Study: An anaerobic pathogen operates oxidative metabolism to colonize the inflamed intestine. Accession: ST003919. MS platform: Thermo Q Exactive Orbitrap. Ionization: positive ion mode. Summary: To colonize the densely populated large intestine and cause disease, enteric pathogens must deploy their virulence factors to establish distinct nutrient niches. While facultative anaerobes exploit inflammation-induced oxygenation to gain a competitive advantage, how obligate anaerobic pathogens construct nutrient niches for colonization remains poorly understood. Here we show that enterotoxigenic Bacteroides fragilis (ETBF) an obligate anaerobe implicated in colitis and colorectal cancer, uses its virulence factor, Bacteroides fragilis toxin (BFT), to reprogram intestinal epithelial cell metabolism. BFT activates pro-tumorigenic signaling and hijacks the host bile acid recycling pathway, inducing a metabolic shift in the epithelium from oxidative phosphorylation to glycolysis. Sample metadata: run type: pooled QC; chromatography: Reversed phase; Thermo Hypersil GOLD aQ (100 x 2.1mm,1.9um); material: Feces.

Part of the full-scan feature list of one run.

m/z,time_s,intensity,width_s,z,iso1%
498.288,713,1.1e6,3,1,30
406.295,713,3.3e6,2,1,28
118.086,714,2.2e6,1,-,-
507.274,715,9.1e5,3,1,24
716.873,715,1.3e6,3,2,47
573.500,715,1.1e6,2,1,10
574.101,715,7.9e5,2,-,-
573.700,716,1.5e6,3,1,3
573.901,716,1.1e6,3,-,-
716.622,716,7.8e5,3,2,116
83.061,717,1.2e6,4,-,-
529.294,718,2.3e6,3,1,29
621.936,719,1.1e6,2,-,-
622.136,719,8.7e5,3,-,-
593.333,721,4.3e6,3,1,36
83.061,721,1.1e6,3,-,-
636.062,722,1.8e6,3,2,39
635.811,722,1.3e6,2,2,113
847.412,723,8.0e5,3,3,183
480.278,723,6.6e6,3,1,28
517.302,723,1.4e6,2,1,16
467.286,724,1.5e6,3,-,-
83.061,724,1.2e6,2,-,-
650.705,725,1.7e6,3,3,96
83.061,726,1.1e6,1,-,-
596.317,726,2.6e6,2,-,-
745.144,726,2.4e6,2,2,56
118.086,726,2.4e6,12,-,-
596.116,726,1.7e6,2,1,14
744.894,726,1.7e6,2,2,127
596.718,726,1.2e6,2,-,-
596.517,727,2.5e6,2,-,-
591.318,727,2.3e6,4,1,36
1048.617,727,1.4e6,3,1,63
518.295,728,1.3e6,4,1,29
587.286,728,2.2e6,2,1,29
462.267,728,1.8e6,4,-,-
518.305,728,1.3e6,4,1,12
575.336,728,8.6e5,4,1,32
133.329,728,8.2e5,4,-,-
538.281,729,3.2e6,6,1,33
83.061,729,1.6e6,17,-,-
589.302,730,2.0e6,2,1,34
90.526,730,7.7e5,45,-,-
591.318,733,7.0e6,3,1,37
363.195,733,1.7e6,3,1,16
589.302,735,4.3e6,3,1,36
336.253,738,1.0e6,3,1,21
118.086,738,2.1e6,3,-,-
559.816,738,1.0e6,3,2,62
406.295,738,8.2e5,3,1,24
532.294,741,2.1e6,2,1,28
549.321,741,1.0e6,2,1,32
363.195,742,1.3e6,3,1,17
118.086,743,2.2e6,5,-,-
83.061,744,1.2e6,3,-,-
804.714,746,1.6e6,3,3,121
496.273,747,9.3e5,3,1,31
536.265,747,1.1e6,4,-,-
514.284,748,5.6e6,4,1,28
83.061,748,1.4e6,2,-,-
83.061,749,1.3e6,1,-,-
83.061,750,1.3e6,7,-,-
118.086,751,2.2e6,6,-,-
273.076,751,1.9e6,3,1,16
695.378,752,1.5e6,2,1,33
118.086,752,2.1e6,1,-,-
397.179,753,4.3e6,3,1,19
489.307,753,2.5e6,3,1,31
118.086,753,2.2e6,3,-,-
419.161,753,1.3e6,3,1,20
267.116,753,1.2e6,3,1,15
966.088,754,1.2e6,3,2,107
644.394,754,8.3e5,3,3,92
517.331,756,1.1e6,2,1,30
442.316,757,2.0e6,3,1,26
547.305,758,1.6e6,3,1,31
83.061,758,1.2e6,2,-,-
486.321,758,8.3e5,2,1,28
392.218,758,8.0e5,3,1,22
514.284,759,1.8e6,3,1,30
496.273,759,1.8e6,2,1,31
531.310,759,4.3e6,3,1,27
83.061,760,1.4e6,2,-,-
344.280,762,2.3e6,3,1,19
83.061,762,1.3e6,2,-,-
230.175,763,9.3e5,3,1,13
450.296,765,9.3e5,2,1,23
83.061,766,1.5e6,4,-,-
118.086,767,2.2e6,11,-,-
83.061,768,1.3e6,1,-,-
118.086,768,2.4e6,1,-,-
118.086,769,2.6e6,2,-,-
83.061,770,1.7e6,19,-,-
85.085,771,8.3e5,3,-,-
118.086,771,2.4e6,1,1,8
597.287,771,4.9e6,3,1,31
344.279,772,1.8e6,3,1,22
452.312,772,7.2e6,2,1,24
118.086,772,2.3e6,2,-,-
